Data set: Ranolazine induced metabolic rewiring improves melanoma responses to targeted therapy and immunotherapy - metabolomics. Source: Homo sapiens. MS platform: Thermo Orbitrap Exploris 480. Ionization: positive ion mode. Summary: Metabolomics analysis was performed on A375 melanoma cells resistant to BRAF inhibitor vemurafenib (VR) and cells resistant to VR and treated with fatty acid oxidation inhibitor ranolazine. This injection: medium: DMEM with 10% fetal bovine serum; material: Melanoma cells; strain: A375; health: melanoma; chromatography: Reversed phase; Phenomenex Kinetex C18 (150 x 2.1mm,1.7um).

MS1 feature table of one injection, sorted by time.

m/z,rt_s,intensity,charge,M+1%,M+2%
500.780,44,1.3e5,-,-,-
142.945,44,8.3e4,-,-,-
580.721,44,1.9e5,-,-,-
522.762,44,1.9e5,-,-,-
640.724,44,1.3e5,-,-,-
464.803,44,1.2e5,-,-,-
558.739,44,1.1e5,-,-,-
519.139,44,9.4e4,-,-,-
160.133,44,8.2e4,-,-,-
664.703,44,6.8e4,-,-,-
297.967,44,6.2e4,-,-,-
404.848,44,7.4e5,-,-,-
498.783,44,1.9e5,-,-,-
582.765,44,1.4e5,-,-,-
420.822,44,9.8e4,-,-,-
86.060,44,6.5e4,-,-,-
702.724,44,6.0e4,-,-,-
502.825,45,4.4e5,-,-,-
278.881,45,4.3e5,-,-,-
472.014,45,2.4e5,-,-,-
398.840,45,1.9e5,-,-,-
244.896,45,1.9e5,-,-,-
560.783,45,1.5e5,-,-,-
524.807,45,1.4e5,-,-,-
290.001,45,1.2e5,-,-,-
264.911,45,1.0e5,-,-,-
353.058,45,8.9e4,-,-,-
591.973,45,7.8e4,-,-,-
143.082,45,5.3e5,-,-,-
480.843,45,4.5e5,-,-,-
360.884,45,4.1e5,-,-,-
84.044,45,2.8e5,-,-,-
600.802,45,2.6e5,-,-,-
622.784,45,2.2e5,-,-,-
569.991,45,9.8e4,-,-,-
119.090,45,9.1e4,-,-,-
332.562,45,7.9e4,-,-,-
171.101,45,6.5e4,-,-,-
720.761,45,6.1e4,-,-,-
496.817,45,5.6e4,-,-,-
170.042,45,5.2e4,-,-,-
240.925,45,1.0e6,-,-,-
338.902,45,2.7e5,-,-,-
458.861,45,2.6e5,-,-,-
208.982,45,1.5e5,-,-,-
212.043,45,1.1e5,-,-,-
578.820,45,1.1e5,-,-,-
436.879,45,1.0e5,-,-,-
116.995,45,9.7e4,-,-,-
152.057,45,8.1e4,-,-,-
370.839,45,6.8e4,-,-,-
185.117,45,5.7e4,-,-,-
275.053,45,4.4e4,-,-,-
247.092,45,4.2e4,-,-,-
152.071,45,4.2e4,-,-,-
144.982,46,4.2e5,-,-,-
140.011,46,4.0e5,-,-,-
450.032,46,3.5e5,-,-,-
284.295,46,3.3e5,-,-,-
448.291,46,2.7e5,1,29,-
100.989,46,2.6e5,-,-,-
187.000,46,2.6e5,-,-,-
338.065,46,2.2e5,-,-,-
257.267,46,2.1e5,-,-,-
146.980,46,1.8e5,-,-,-
213.076,46,1.1e5,-,-,-
360.047,46,8.6e4,-,-,-
556.838,46,8.3e4,-,-,-
245.077,46,8.3e4,-,-,-
155.082,46,6.3e4,-,-,-
654.815,46,6.2e4,-,-,-
309.089,46,5.8e4,-,-,-
374.042,46,5.6e4,-,-,-
134.027,46,5.5e4,-,-,-
676.797,46,5.4e4,-,-,-
231.904,46,4.5e4,-,-,-
348.857,46,4.4e4,-,-,-
267.059,46,4.4e4,-,-,-
267.196,46,4.1e4,-,-,-
343.212,46,9.9e5,-,-,-
166.086,46,6.4e5,1,15,-
157.026,46,1.8e5,-,-,-
145.026,46,1.4e5,-,-,-
291.907,46,1.1e5,-,-,-
346.047,46,8.0e4,-,-,-
275.935,46,7.5e4,-,-,-
403.250,46,5.9e4,-,-,-
142.086,46,5.4e4,-,-,-
113.000,46,4.7e4,-,-,-
179.048,46,4.4e4,-,-,-
131.010,46,4.4e4,-,-,-
100.076,46,5.5e5,1,6,-
166.053,46,4.5e5,-,-,-
123.055,46,2.9e5,-,-,-
165.055,46,2.8e5,-,-,-
132.066,46,2.3e5,-,-,-
137.046,46,1.2e5,-,-,-
229.907,46,1.1e5,-,-,-
231.084,46,1.0e5,-,-,-
284.099,46,9.7e4,-,-,-
136.076,46,9.7e4,-,-,-
219.134,46,9.4e4,-,-,-
354.097,46,8.6e4,-,-,-
113.035,46,5.6e4,-,-,-
79.021,46,2.7e5,-,-,-
215.016,46,2.6e5,-,-,-
195.123,46,1.8e5,-,-,-
176.055,46,1.7e5,-,-,-
236.998,46,1.7e5,-,-,-
175.090,46,1.6e5,-,-,-
188.035,46,1.4e5,-,-,-
227.407,46,1.2e5,-,-,-
180.069,46,1.2e5,-,-,-
187.133,46,9.9e4,-,-,-
220.019,46,7.0e4,-,-,-
198.037,46,7.0e4,-,-,-
275.110,46,6.6e4,-,-,-
218.139,46,6.3e4,-,-,-
130.123,46,5.5e4,-,-,-
392.821,46,5.5e4,-,-,-
159.028,46,5.4e4,-,-,-
203.139,46,5.3e4,-,-,-
210.017,46,5.2e4,-,-,-
272.862,46,5.0e4,-,-,-
189.123,46,4.9e4,-,-,-
162.058,46,4.7e4,-,-,-
313.889,46,4.6e4,-,-,-
158.045,46,4.5e4,-,-,-
256.890,46,4.2e4,-,-,-
239.149,47,9.0e4,-,-,-
435.295,47,5.4e4,-,-,-
172.152,47,4.8e4,-,-,-
222.889,47,3.5e5,-,-,-
251.889,47,8.2e4,-,-,-
146.165,47,3.7e5,-,-,-
144.138,47,2.1e5,-,-,-
258.865,47,9.0e4,-,-,-
149.940,47,5.8e4,-,-,-
157.086,47,5.3e4,-,-,-
133.927,47,4.3e4,-,-,-
178.099,47,6.5e5,1,9,-
172.956,47,5.6e5,-,-,-
228.232,47,4.3e5,1,16,-
174.953,47,1.9e5,-,-,-
138.907,47,1.1e5,-,-,-
172.170,47,1.0e5,-,-,-
282.844,47,8.3e4,-,-,-
220.118,48,2.3e5,-,-,-
270.279,48,1.9e5,-,-,-
342.847,48,1.4e5,-,-,-
280.847,48,1.3e5,-,-,-
131.930,48,1.2e5,-,-,-
256.821,48,7.7e4,-,-,-
254.824,48,6.7e4,-,-,-
340.803,48,6.6e4,-,-,-
268.821,48,6.4e4,-,-,-
196.865,48,5.9e4,-,-,-
242.100,48,5.9e4,-,-,-
260.862,48,5.9e4,-,-,-
238.863,48,5.7e4,-,-,-
198.862,48,5.6e4,-,-,-
330.821,48,4.5e4,-,-,-
338.806,48,4.1e4,-,-,-
97.534,48,6.3e4,-,-,-
90.008,48,5.8e4,-,-,-
344.845,48,4.7e4,-,-,-
169.006,48,4.1e4,-,-,-
74.060,48,4.8e5,-,-,-
127.979,48,1.1e5,-,-,-
203.007,48,7.0e4,-,-,-
85.076,48,6.3e4,-,-,-
234.957,49,2.1e5,-,-,-
218.984,49,1.5e5,-,-,-
134.039,49,1.3e5,-,-,-
195.968,49,1.2e5,-,-,-
117.102,49,1.0e5,-,-,-
174.957,49,8.8e4,-,-,-
126.987,49,5.2e4,-,-,-
351.142,49,4.1e4,-,-,-
384.967,49,1.1e5,-,-,-
90.008,49,1.1e5,-,-,-
168.983,49,8.4e4,-,-,-
450.019,49,5.3e4,-,-,-
117.982,49,5.0e4,-,-,-
406.949,49,4.1e4,-,-,-
193.930,49,2.8e5,-,-,-
362.985,49,2.5e5,-,-,-
177.958,49,1.8e5,-,-,-
322.993,49,1.5e5,-,-,-
341.003,49,1.2e5,-,-,-
236.957,49,1.2e5,-,-,-
428.037,49,1.2e5,-,-,-
234.430,49,1.1e5,3,32,-
199.990,49,8.8e4,-,-,-
211.941,49,7.5e4,-,-,-
74.096,49,2.6e5,-,-,-
224.948,49,1.2e5,-,-,-
110.522,49,6.8e4,-,-,-
608.089,49,6.6e4,-,-,-
630.071,49,6.4e4,-,-,-
140.996,49,4.1e4,-,-,-
100.014,49,4.1e4,-,-,-
98.014,50,5.6e4,-,-,-
119.001,50,5.5e4,-,-,-
238.952,50,5.0e4,-,-,-
219.174,50,4.7e4,-,-,-
76.076,50,4.6e4,-,-,-
99.512,50,6.2e5,-,-,-
157.097,50,1.6e5,-,-,-
90.008,50,9.9e4,-,-,-
171.101,50,5.1e4,-,-,-
214.004,50,4.8e4,-,-,-
157.086,50,4.5e4,-,-,-
182.029,50,2.0e5,-,-,-
192.115,50,7.1e4,-,-,-
186.993,50,6.8e4,-,-,-
137.988,50,4.2e4,-,-,-
172.977,51,7.4e5,1,5,-
307.083,51,1.6e5,-,-,-
105.520,51,8.7e4,-,-,-
111.522,51,6.0e4,-,-,-
374.043,51,4.3e4,-,-,-
450.032,51,4.5e4,-,-,-
190.988,51,6.3e4,-,-,-
170.982,51,4.8e4,-,-,-
166.053,52,1.9e5,-,-,-
148.043,52,1.5e5,-,-,-
157.086,52,5.9e4,-,-,-
238.928,52,5.3e4,-,-,-
137.046,52,4.8e4,-,-,-
217.191,52,4.8e4,-,-,-
111.522,52,5.2e4,-,-,-
405.009,53,4.6e4,-,-,-
99.012,53,5.3e4,-,-,-
99.014,53,1.2e5,-,-,-
110.522,53,7.3e4,-,-,-
86.097,54,6.2e5,-,-,-
219.134,54,4.5e4,-,-,-
142.966,54,4.6e4,-,-,-
171.102,55,5.7e4,-,-,-
344.215,55,2.1e5,-,-,-
88.023,55,4.2e4,-,-,-
268.104,55,5.4e5,-,-,-
159.102,55,5.8e4,-,-,-
183.085,56,7.7e4,-,-,-
168.013,56,1.1e5,-,-,-
90.977,56,4.4e4,-,-,-
194.115,56,3.6e5,-,-,-
182.081,56,8.1e5,-,-,-
165.055,56,1.2e5,-,-,-
269.107,56,6.6e4,-,-,-
171.101,56,4.5e4,-,-,-
331.284,57,3.6e5,-,-,-
322.077,57,4.5e4,-,-,-
123.044,57,4.3e4,-,-,-
157.086,57,5.5e4,-,-,-
166.107,57,5.3e4,-,-,-
99.014,57,1.2e5,-,-,-
110.522,57,6.5e4,-,-,-
88.023,58,4.4e4,-,-,-
90.008,59,1.4e5,-,-,-
256.235,59,5.3e4,-,-,-
224.128,59,4.6e4,-,-,-
110.522,59,7.0e4,-,-,-
194.116,60,2.6e5,-,-,-
110.522,60,6.8e4,-,-,-
284.099,60,6.4e4,-,-,-
171.101,60,5.2e4,-,-,-
88.023,61,5.3e4,-,-,-
204.087,61,4.7e4,-,-,-
194.115,62,3.5e5,-,-,-
313.274,62,1.4e5,-,-,-
99.014,62,1.3e5,-,-,-
332.288,62,8.1e4,-,-,-
90.028,62,5.1e4,-,-,-
90.008,63,1.5e5,-,-,-
113.528,63,7.0e4,-,-,-
122.068,64,6.2e4,-,-,-
74.531,64,4.2e4,-,-,-
267.268,64,6.9e4,-,-,-
102.536,64,6.3e4,-,-,-
74.032,64,4.6e4,-,-,-
284.266,65,7.1e4,-,-,-
153.998,65,6.8e4,-,-,-
110.522,65,9.5e4,-,-,-
99.014,65,1.8e5,-,-,-
165.983,65,6.1e4,-,-,-
99.512,66,4.9e5,-,-,-
203.139,66,7.5e4,-,-,-
239.237,66,5.2e4,-,-,-
173.078,66,1.2e5,-,-,-
162.058,66,1.1e5,-,-,-
189.123,66,4.9e4,-,-,-
90.008,66,1.5e5,-,-,-
88.023,66,4.9e4,-,-,-
102.553,66,4.4e4,-,-,-
110.522,67,9.1e4,-,-,-
403.219,67,4.6e4,-,-,-
69.070,67,7.1e4,-,-,-
99.512,68,5.2e5,-,-,-
253.118,68,4.1e4,-,-,-
102.034,68,6.4e5,-,-,-
94.045,68,2.8e5,-,-,-
171.102,68,6.2e4,-,-,-
116.524,68,4.8e4,-,-,-
99.014,69,1.6e5,-,-,-
95.044,69,4.6e4,-,-,-
549.972,69,4.5e4,-,-,-
186.076,69,4.3e4,-,-,-
110.522,69,8.9e4,-,-,-
88.023,69,5.2e4,-,-,-
157.086,70,5.9e4,-,-,-
227.410,71,6.8e4,-,-,-
90.008,71,1.7e5,-,-,-
83.086,71,7.2e4,-,-,-
125.986,72,3.5e5,-,-,-
132.004,72,7.4e4,-,-,-
99.512,73,5.0e5,-,-,-
110.522,73,7.6e4,-,-,-
180.096,73,2.3e5,-,-,-
134.081,73,4.2e4,-,-,-
283.263,74,3.2e5,-,-,-
90.055,74,3.1e5,-,-,-
87.092,74,1.1e5,-,-,-
131.082,74,7.0e4,-,-,-
123.040,74,4.4e4,-,-,-
110.522,74,9.0e4,-,-,-
83.039,74,4.6e4,-,-,-
103.050,75,5.6e4,-,-,-
321.987,75,5.2e4,-,-,-
227.411,75,5.1e4,-,-,-
119.086,75,7.9e5,-,-,-
301.474,76,1.2e5,-,-,-
111.522,76,4.2e4,-,-,-
121.065,76,6.5e5,-,-,-
110.522,76,7.1e4,-,-,-
148.977,76,6.2e4,-,-,-
87.081,76,3.9e5,-,-,-
82.022,76,1.0e5,-,-,-
102.553,76,4.2e4,-,-,-
90.008,77,1.6e5,-,-,-
85.065,77,5.5e4,-,-,-
94.546,77,4.7e4,-,-,-
88.023,77,5.1e4,-,-,-
360.319,77,4.1e4,-,-,-
75.055,77,9.3e4,-,-,-
110.522,77,7.5e4,-,-,-
253.216,78,9.0e4,-,-,-
83.038,78,8.2e4,-,-,-
143.997,78,7.3e4,-,-,-
71.029,78,6.2e4,-,-,-
157.086,78,5.1e4,-,-,-
237.221,78,8.2e4,-,-,-
403.247,78,5.2e4,-,-,-
76.039,79,5.8e5,-,-,-
157.086,79,5.3e4,-,-,-
289.966,80,7.8e4,-,-,-
213.185,80,5.8e4,-,-,-
224.063,80,4.9e4,-,-,-
90.008,80,1.3e5,-,-,-
265.253,80,6.5e4,-,-,-
173.117,80,1.6e5,-,-,-
156.991,81,4.3e4,-,-,-
77.999,81,1.5e5,-,-,-
185.117,82,5.0e4,-,-,-
99.014,82,1.6e5,-,-,-
166.084,82,7.9e4,-,-,-
341.305,82,5.3e4,-,-,-
110.542,83,1.3e5,-,-,-
185.154,83,6.5e4,-,-,-
73.532,83,3.4e5,-,-,-
87.044,83,6.1e4,-,-,-
117.055,83,5.8e4,-,-,-
359.316,83,1.6e5,-,-,-
371.101,83,6.0e4,-,-,-
115.087,83,3.4e5,-,-,-
88.039,83,9.3e4,-,-,-
297.082,84,9.2e5,-,-,-
298.082,84,1.7e5,-,-,-
84.028,84,4.9e4,-,-,-
299.079,84,1.2e5,-,-,-
92.522,84,5.6e4,-,-,-
150.014,84,8.1e4,-,-,-
227.408,84,8.1e4,-,-,-
269.284,84,4.5e4,-,-,-
298.086,85,6.0e4,-,-,-
70.013,85,7.0e5,-,-,-
79.018,85,5.2e5,-,-,-
99.512,85,5.0e5,-,-,-
73.065,85,7.6e4,-,-,-
88.023,85,5.5e4,-,-,-
171.102,85,5.8e4,-,-,-
159.102,86,5.4e4,-,-,-
74.531,86,4.4e4,-,-,-
300.061,86,4.3e4,-,-,-
299.062,86,2.0e5,-,-,-
100.039,86,6.3e4,-,-,-
201.149,86,5.3e4,-,-,-
120.081,86,3.2e5,-,-,-
91.028,86,1.4e5,-,-,-
